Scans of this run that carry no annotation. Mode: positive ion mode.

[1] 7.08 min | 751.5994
1) 184.073 | 9
2) 185.072 | 4
3) 186.075 | 7
4) 313.279 | 8
5) 314.276 | 11
6) 315.281 | 5
7) 361.274 | 16
8) 362.278 | 14
9) 364.263 | 17
10) 387.285 | 12
11) 388.294 | 12
12) 389.308 | 31
13) 390.276 | 15
14) 391.277 | 11
15) 552.514 | 9
16) 553.504 | 9
17) 554.512 | 15
18) 572.528 | 4
19) 610.527 | 14
20) 611.544 | 9
21) 733.549 | 4
22) 751.610 | 100

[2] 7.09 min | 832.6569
1) 184.073 | 14
2) 773.512 | 2
3) 774.600 | 100

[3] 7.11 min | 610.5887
1) 59.063 | 18
2) 252.265 | 1
3) 264.268 | 8
4) 282.276 | 1
5) 311.257 | 1
6) 312.261 | 1
7) 313.265 | 1
8) 338.274 | 1
9) 339.284 | 1
10) 534.520 | 4
11) 552.531 | 1
12) 562.557 | 1
13) 574.553 | 5
14) 575.494 | 4
15) 592.565 | 19
16) 593.506 | 1
17) 608.643 | 1
18) 610.588 | 100

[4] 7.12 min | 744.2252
1) 184.073 | 19
2) 603.535 | 100

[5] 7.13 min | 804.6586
1) 184.074 | 13
2) 619.564 | 3
3) 703.543 | 4
4) 746.606 | 100
5) 804.654 | 32

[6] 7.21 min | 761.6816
1) 125.000 | 2
2) 184.073 | 100
3) 185.076 | 22
4) 186.077 | 6
5) 743.639 | 3

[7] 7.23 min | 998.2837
1) 147.065 | 1
2) 221.094 | 1
3) 223.061 | 2
4) 266.999 | 2
5) 281.052 | 4
6) 297.083 | 2
7) 341.012 | 8
8) 355.068 | 21
9) 371.105 | 22
10) 429.071 | 6
11) 429.096 | 11
12) 445.116 | 7
13) 445.136 | 5
14) 503.102 | 9
15) 519.123 | 1
16) 519.142 | 2
17) 651.151 | 1
18) 728.569 | 1
19) 963.220 | 2
20) 963.248 | 2
21) 963.271 | 14
22) 998.291 | 100

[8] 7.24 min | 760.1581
1) 124.999 | 2
2) 184.073 | 100
3) 185.076 | 5

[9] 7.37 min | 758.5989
1) 184.073 | 5
2) 264.269 | 13
3) 265.272 | 13
4) 266.274 | 5
5) 559.566 | 4
6) 560.568 | 10
7) 576.570 | 6
8) 577.575 | 12
9) 578.578 | 32
10) 596.587 | 5
11) 739.625 | 2
12) 740.630 | 100

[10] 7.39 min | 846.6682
1) 184.073 | 11
2) 661.612 | 63
3) 788.616 | 100

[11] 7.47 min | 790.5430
1) 184.074 | 100
2) 185.076 | 33
3) 186.078 | 14
4) 252.268 | 9
5) 262.253 | 30
6) 264.269 | 90
7) 282.280 | 11
8) 598.591 | 11
9) 605.550 | 64
10) 610.592 | 87
11) 612.609 | 25
12) 628.603 | 42
13) 788.117 | 13

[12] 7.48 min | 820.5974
1) 184.072 | 18
2) 628.605 | 4
3) 633.571 | 2
4) 634.585 | 3
5) 635.585 | 23
6) 640.612 | 7
7) 658.626 | 8
8) 679.560 | 66
9) 761.604 | 2
10) 762.598 | 100
11) 790.657 | 4
12) 802.669 | 3
13) 803.672 | 5

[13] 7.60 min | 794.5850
1) 132.138 | 22
2) 250.253 | 5
3) 262.252 | 43
4) 264.267 | 3
5) 280.266 | 4
6) 370.367 | 5
7) 602.584 | 13
8) 614.587 | 100
9) 616.602 | 21
10) 632.598 | 34
11) 653.552 | 8
12) 735.531 | 6
13) 792.109 | 3

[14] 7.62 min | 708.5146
1) 439.202 | 4
2) 495.265 | 16
3) 551.328 | 23
4) 567.565 | 1
5) 607.389 | 31
6) 663.453 | 60
7) 708.512 | 100

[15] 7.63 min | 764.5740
1) 101.106 | 1
2) 102.127 | 20
3) 184.072 | 2
4) 439.200 | 1
5) 495.262 | 5
6) 551.326 | 8
7) 579.540 | 1
8) 607.388 | 12
9) 663.455 | 34
10) 764.575 | 100

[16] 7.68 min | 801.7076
1) 184.073 | 3
2) 252.268 | 3
3) 264.268 | 13
4) 265.271 | 10
5) 591.590 | 9
6) 602.587 | 9
7) 603.590 | 42
8) 605.605 | 6
9) 620.597 | 10
10) 621.601 | 54
11) 639.612 | 6
12) 783.653 | 100

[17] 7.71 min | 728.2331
1) 292.300 | 2
2) 305.283 | 2
3) 308.294 | 3
4) 337.272 | 4
5) 339.289 | 100
6) 390.278 | 57
7) 392.290 | 4
8) 462.297 | 3
9) 464.324 | 3
10) 587.543 | 30
11) 710.532 | 2
12) 710.567 | 2

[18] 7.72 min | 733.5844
1) 295.319 | 1
2) 296.321 | 1
3) 308.302 | 1
4) 309.304 | 1
5) 339.289 | 9
6) 340.292 | 19
7) 341.295 | 18
8) 342.298 | 8
9) 392.291 | 4
10) 393.295 | 10
11) 394.297 | 11
12) 395.301 | 4
13) 463.300 | 1
14) 464.302 | 1
15) 465.305 | 1
16) 590.558 | 3
17) 591.563 | 4
18) 592.569 | 23
19) 715.573 | 2
20) 731.239 | 1
21) 733.585 | 100

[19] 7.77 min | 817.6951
1) 184.073 | 50
2) 185.076 | 12
3) 186.077 | 7
4) 264.268 | 8
5) 339.289 | 2
6) 590.586 | 4
7) 602.587 | 24
8) 604.601 | 3
9) 620.599 | 32
10) 638.612 | 5
11) 730.576 | 6
12) 782.651 | 100
13) 800.662 | 69

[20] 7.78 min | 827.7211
1) 184.073 | 6
2) 264.269 | 9
3) 265.271 | 6
4) 617.606 | 6
5) 628.600 | 6
6) 629.607 | 32
7) 631.625 | 4
8) 646.614 | 6
9) 647.618 | 38
10) 665.627 | 4
11) 809.671 | 100

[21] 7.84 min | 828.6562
1) 184.072 | 14
2) 262.253 | 4
3) 263.255 | 4
4) 264.269 | 9
5) 265.271 | 5
6) 613.610 | 6
7) 618.611 | 4
8) 628.600 | 3
9) 629.606 | 7
10) 630.610 | 31
11) 631.621 | 25
12) 632.628 | 3
13) 646.610 | 3
14) 647.615 | 8
15) 648.625 | 55
16) 649.628 | 3
17) 666.636 | 49
18) 768.522 | 4
19) 793.673 | 69
20) 809.669 | 2
21) 810.672 | 100
22) 811.683 | 49

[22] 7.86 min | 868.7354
1) 59.063 | 3
2) 264.268 | 4
3) 612.606 | 5
4) 630.618 | 16
5) 648.625 | 3
6) 792.672 | 38
7) 810.682 | 11
8) 865.960 | 1
9) 868.735 | 100

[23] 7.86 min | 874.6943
1) 184.073 | 10
2) 689.644 | 68
3) 816.652 | 100

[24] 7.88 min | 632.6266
1) 250.257 | 1
2) 252.269 | 1
3) 253.271 | 2
4) 264.268 | 12
5) 265.271 | 17
6) 266.275 | 6
7) 282.277 | 2
8) 283.281 | 1
9) 284.294 | 1
10) 602.609 | 2
11) 614.606 | 6
12) 614.637 | 2
13) 630.596 | 1
14) 632.624 | 100

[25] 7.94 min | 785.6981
1) 264.269 | 15
2) 265.272 | 10
3) 587.597 | 12
4) 604.603 | 7
5) 605.607 | 39
6) 623.616 | 5
7) 767.661 | 100

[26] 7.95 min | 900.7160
1) 184.072 | 8
2) 715.658 | 14
3) 842.667 | 100
4) 900.712 | 33

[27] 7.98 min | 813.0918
1) 184.073 | 45
2) 262.253 | 6
3) 263.255 | 5
4) 264.267 | 6
5) 265.271 | 4
6) 266.281 | 4
7) 284.294 | 6
8) 302.305 | 2
9) 613.608 | 2
10) 614.620 | 10
11) 630.620 | 4
12) 631.623 | 7
13) 632.633 | 100
14) 633.636 | 11
15) 650.646 | 100
16) 651.647 | 18
17) 794.678 | 72
18) 795.683 | 10

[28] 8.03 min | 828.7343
1) 184.073 | 23
2) 185.075 | 3
3) 630.620 | 5
4) 648.630 | 57
5) 666.640 | 100
6) 687.619 | 6
7) 793.669 | 5
8) 810.678 | 6
9) 811.685 | 3

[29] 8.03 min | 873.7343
1) 184.073 | 9
2) 606.617 | 2
3) 624.625 | 4
4) 687.626 | 9
5) 688.632 | 98
6) 689.648 | 15
7) 786.689 | 2
8) 815.700 | 52
9) 873.739 | 100

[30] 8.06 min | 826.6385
1) 184.072 | 3
2) 264.268 | 4
3) 265.271 | 3
4) 278.286 | 2
5) 628.614 | 9
6) 644.635 | 2
7) 645.637 | 4
8) 646.634 | 20
9) 664.644 | 2
10) 685.612 | 70
11) 807.691 | 2
12) 808.689 | 53
13) 826.648 | 100

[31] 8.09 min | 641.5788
1) 264.238 | 2
2) 337.268 | 5
3) 337.285 | 3
4) 338.276 | 14
5) 339.280 | 18
6) 340.284 | 10
7) 340.299 | 4
8) 341.303 | 12
9) 342.309 | 21
10) 343.312 | 21
11) 344.315 | 10
12) 604.540 | 8
13) 606.544 | 93
14) 606.593 | 2
15) 623.606 | 6
16) 624.564 | 8
17) 641.582 | 100

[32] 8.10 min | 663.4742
1) 203.178 | 9
2) 204.182 | 5
3) 269.226 | 12
4) 270.229 | 11
5) 287.236 | 20
6) 288.240 | 18
7) 341.305 | 98
8) 342.309 | 100
9) 361.274 | 18
10) 362.277 | 22
11) 439.203 | 5
12) 495.264 | 16
13) 551.327 | 15
14) 607.391 | 20
15) 628.538 | 67
16) 645.544 | 2
17) 645.635 | 4
18) 646.548 | 68

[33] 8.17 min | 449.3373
1) 59.064 | 42
2) 232.996 | 2
3) 419.346 | 3
4) 449.341 | 100

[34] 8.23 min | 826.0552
1) 184.073 | 6
2) 262.250 | 12
3) 263.254 | 10
4) 264.260 | 4
5) 265.270 | 4
6) 277.270 | 2
7) 278.282 | 4
8) 282.275 | 3
9) 627.615 | 5
10) 627.648 | 4
11) 642.632 | 3
12) 644.629 | 4
13) 645.638 | 34
14) 646.641 | 15
15) 663.637 | 4
16) 664.661 | 20
17) 685.617 | 3
18) 685.632 | 5
19) 766.596 | 6
20) 807.682 | 100
21) 808.654 | 3
22) 808.692 | 5

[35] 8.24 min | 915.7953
1) 88.112 | 5
2) 184.073 | 10
3) 424.491 | 2
4) 557.339 | 2
5) 630.627 | 7
6) 648.619 | 7
7) 766.569 | 3
8) 810.657 | 8
9) 810.709 | 21
10) 812.680 | 2
11) 815.677 | 4
12) 815.702 | 7
13) 828.669 | 3
14) 828.706 | 11
15) 830.670 | 4
16) 855.667 | 2
17) 856.624 | 11
18) 857.686 | 88
19) 912.650 | 2
20) 915.785 | 100

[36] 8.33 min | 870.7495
1) 59.063 | 10
2) 184.073 | 64
3) 264.268 | 11
4) 614.622 | 11
5) 632.634 | 44
6) 650.643 | 7
7) 794.687 | 100
8) 812.698 | 30
9) 867.929 | 9

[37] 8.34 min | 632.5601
1) 252.267 | 10
2) 264.267 | 100
3) 282.278 | 17
4) 354.408 | 67
5) 368.388 | 4
6) 602.625 | 8
7) 614.624 | 32

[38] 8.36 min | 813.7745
1) 184.073 | 2
2) 252.268 | 3
3) 264.267 | 14
4) 265.271 | 11
5) 282.279 | 4
6) 283.282 | 3
7) 603.627 | 5
8) 614.624 | 6
9) 615.626 | 25
10) 617.642 | 6
11) 632.634 | 19
12) 633.636 | 55
13) 650.645 | 3
14) 651.648 | 13
15) 794.688 | 2
16) 795.689 | 100

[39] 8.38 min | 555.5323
1) 285.243 | 10
2) 313.273 | 58
3) 520.562 | 4
4) 537.498 | 14
5) 537.533 | 100
6) 538.521 | 7

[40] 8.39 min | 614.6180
1) 264.268 | 15
2) 313.274 | 35
3) 327.291 | 4
4) 341.305 | 36
5) 579.534 | 100
6) 597.543 | 5

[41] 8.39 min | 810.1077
1) 184.072 | 6
2) 264.268 | 43
3) 282.280 | 4
4) 294.316 | 6
5) 391.314 | 4
6) 392.288 | 30
7) 419.352 | 98
8) 421.364 | 9
9) 542.355 | 4
10) 544.359 | 7
11) 612.619 | 6
12) 618.619 | 11
13) 630.619 | 100
14) 632.632 | 17
15) 648.616 | 10
16) 648.638 | 23
17) 669.617 | 42
18) 751.564 | 10
19) 792.606 | 6
20) 792.642 | 5
21) 792.673 | 28
22) 808.078 | 5

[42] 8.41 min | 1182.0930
1) 264.263 | 6
2) 354.408 | 100
3) 370.403 | 14
4) 534.497 | 4
5) 534.548 | 26
6) 534.569 | 31
7) 534.607 | 4
8) 558.562 | 4
9) 602.601 | 5
10) 616.657 | 6
11) 630.619 | 14
12) 632.630 | 23
13) 645.526 | 4
14) 648.648 | 4
15) 687.628 | 46
16) 687.672 | 4
17) 794.685 | 86
18) 812.694 | 86
19) 828.604 | 4
20) 828.645 | 69
21) 844.665 | 8
22) 870.679 | 5

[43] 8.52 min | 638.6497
1) 59.064 | 9
2) 264.260 | 2
3) 282.286 | 3
4) 337.273 | 17
5) 339.275 | 7
6) 339.297 | 3
7) 341.304 | 12
8) 341.329 | 2
9) 354.407 | 6
10) 355.413 | 4
11) 551.583 | 10
12) 580.594 | 4
13) 602.600 | 2
14) 603.506 | 2
15) 603.536 | 28
16) 603.579 | 3
17) 603.602 | 2
18) 620.607 | 32
19) 621.540 | 6
20) 621.566 | 3
21) 621.592 | 5
22) 638.646 | 100

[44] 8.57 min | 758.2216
1) 147.064 | 1
2) 184.074 | 2
3) 207.034 | 1
4) 221.085 | 3
5) 281.051 | 13
6) 295.104 | 1
7) 326.968 | 1
8) 339.288 | 1
9) 341.020 | 7
10) 355.068 | 4
11) 367.323 | 2
12) 369.341 | 1
13) 392.295 | 1
14) 395.343 | 1
15) 415.040 | 5
16) 420.326 | 1
17) 429.088 | 6
18) 503.108 | 12
19) 617.596 | 1
20) 741.198 | 1
21) 755.763 | 1
22) 758.221 | 100

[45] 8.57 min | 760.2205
1) 184.072 | 60
2) 281.050 | 7
3) 282.051 | 3
4) 283.049 | 4
5) 341.022 | 3
6) 342.020 | 2
7) 355.076 | 3
8) 357.070 | 2
9) 369.335 | 29
10) 392.291 | 16
11) 431.087 | 4
12) 505.113 | 6
13) 619.603 | 13
14) 760.217 | 100

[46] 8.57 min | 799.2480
1) 59.063 | 6
2) 150.036 | 4
3) 184.073 | 11
4) 265.273 | 7
5) 391.289 | 16
6) 392.284 | 11
7) 392.301 | 2
8) 409.303 | 10
9) 410.379 | 5
10) 461.356 | 3
11) 601.608 | 3
12) 618.609 | 3
13) 618.645 | 3
14) 619.601 | 12
15) 619.637 | 15
16) 637.618 | 4
17) 658.603 | 2
18) 658.615 | 12
19) 740.541 | 4
20) 781.646 | 2
21) 781.683 | 25
22) 799.250 | 100

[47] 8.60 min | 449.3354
1) 59.063 | 57
2) 59.085 | 1
3) 321.206 | 4
4) 428.831 | 3
5) 438.501 | 6
6) 449.338 | 100

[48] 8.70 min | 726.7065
1) 59.063 | 5
2) 88.112 | 1
3) 282.281 | 2
4) 308.294 | 49
5) 335.128 | 3
6) 339.290 | 10
7) 339.316 | 2
8) 354.399 | 8
9) 388.264 | 9
10) 414.267 | 2
11) 585.506 | 1
12) 585.531 | 4
13) 606.586 | 2
14) 628.531 | 12
15) 665.472 | 3
16) 666.438 | 3
17) 666.489 | 2
18) 668.657 | 2
19) 685.439 | 40
20) 691.635 | 3
21) 709.583 | 2
22) 726.704 | 100

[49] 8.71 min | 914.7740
1) 184.072 | 3
2) 524.582 | 9
3) 658.617 | 1
4) 658.658 | 2
5) 676.667 | 1
6) 773.699 | 2
7) 808.701 | 1
8) 813.639 | 2
9) 821.576 | 2
10) 823.732 | 1
11) 827.550 | 3
12) 838.682 | 2
13) 838.706 | 2
14) 838.735 | 3
15) 854.598 | 6
16) 854.651 | 2
17) 856.695 | 15
18) 856.732 | 11
19) 870.703 | 2
20) 880.665 | 2
21) 880.703 | 3
22) 914.771 | 100

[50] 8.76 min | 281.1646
1) 121.028 | 5
2) 122.034 | 4
3) 123.033 | 4
4) 149.022 | 60
5) 150.026 | 80
6) 151.028 | 100
7) 205.083 | 4
8) 206.086 | 8
9) 207.092 | 17
10) 281.167 | 20

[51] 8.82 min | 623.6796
1) 88.113 | 14
2) 536.577 | 100
3) 623.679 | 44

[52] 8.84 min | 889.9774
1) 354.409 | 100
2) 536.563 | 2
3) 536.595 | 2
4) 689.646 | 10
5) 690.652 | 24
6) 704.637 | 3
7) 704.667 | 6
8) 830.681 | 2
9) 831.661 | 20
10) 872.710 | 14
11) 889.977 | 29

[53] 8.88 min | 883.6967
1) 184.072 | 11
2) 689.647 | 2
3) 711.628 | 7
4) 835.620 | 12
5) 872.708 | 100
6) 873.716 | 7
7) 883.700 | 28

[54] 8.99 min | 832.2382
1) 184.073 | 3
2) 221.084 | 4
3) 266.999 | 1
4) 281.051 | 7
5) 341.018 | 3
6) 355.069 | 24
7) 415.038 | 2
8) 429.088 | 3
9) 503.106 | 4
10) 577.131 | 2
11) 647.598 | 2
12) 689.644 | 6
13) 690.648 | 39
14) 691.650 | 69
15) 832.241 | 100

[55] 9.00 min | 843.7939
1) 184.073 | 63
2) 452.518 | 81
3) 453.522 | 100
4) 663.679 | 9
5) 680.686 | 2
6) 681.694 | 15
7) 689.636 | 3
8) 825.717 | 5

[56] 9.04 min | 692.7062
1) 59.063 | 12
2) 301.139 | 12
3) 302.142 | 8
4) 393.241 | 2
5) 413.264 | 26
6) 414.267 | 45
7) 577.514 | 100
8) 634.646 | 15
9) 674.662 | 2
10) 675.491 | 5

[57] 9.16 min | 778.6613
1) 116.144 | 5
2) 193.018 | 4
3) 221.049 | 17
4) 237.043 | 3
5) 310.309 | 2
6) 389.308 | 5
7) 461.295 | 7
8) 473.327 | 29
9) 489.317 | 3
10) 491.338 | 3
11) 605.549 | 5
12) 605.569 | 3
13) 637.549 | 2
14) 663.618 | 2
15) 713.578 | 3
16) 725.605 | 10
17) 725.638 | 3
18) 731.596 | 5
19) 743.619 | 100
20) 760.661 | 2
21) 761.628 | 11
22) 761.667 | 3

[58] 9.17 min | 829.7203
1) 184.074 | 36
2) 264.270 | 6
3) 265.269 | 4
4) 550.581 | 3
5) 551.624 | 7
6) 619.618 | 5
7) 630.606 | 4
8) 631.621 | 27
9) 646.505 | 4
10) 648.633 | 8
11) 649.630 | 25
12) 649.679 | 3
13) 667.636 | 7
14) 688.627 | 20
15) 689.644 | 5
16) 728.572 | 3
17) 742.466 | 4
18) 769.533 | 7
19) 794.704 | 8
20) 794.747 | 4
21) 811.683 | 100
22) 812.607 | 5

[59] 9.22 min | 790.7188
1) 184.073 | 9
2) 605.549 | 100
3) 790.710 | 56

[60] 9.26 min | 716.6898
1) 59.063 | 22
2) 326.375 | 1
3) 429.310 | 1
4) 601.530 | 2
5) 681.630 | 1
6) 698.699 | 1
7) 699.595 | 3
8) 714.392 | 1
9) 714.450 | 1
10) 716.694 | 100

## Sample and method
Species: Mus musculus
Sample: time: 24 weeks of age; treatment: high-fat diet plus streptozotocin, diet reversed to control; strain: C57BL/6; material: dorsal root ganglia
Title: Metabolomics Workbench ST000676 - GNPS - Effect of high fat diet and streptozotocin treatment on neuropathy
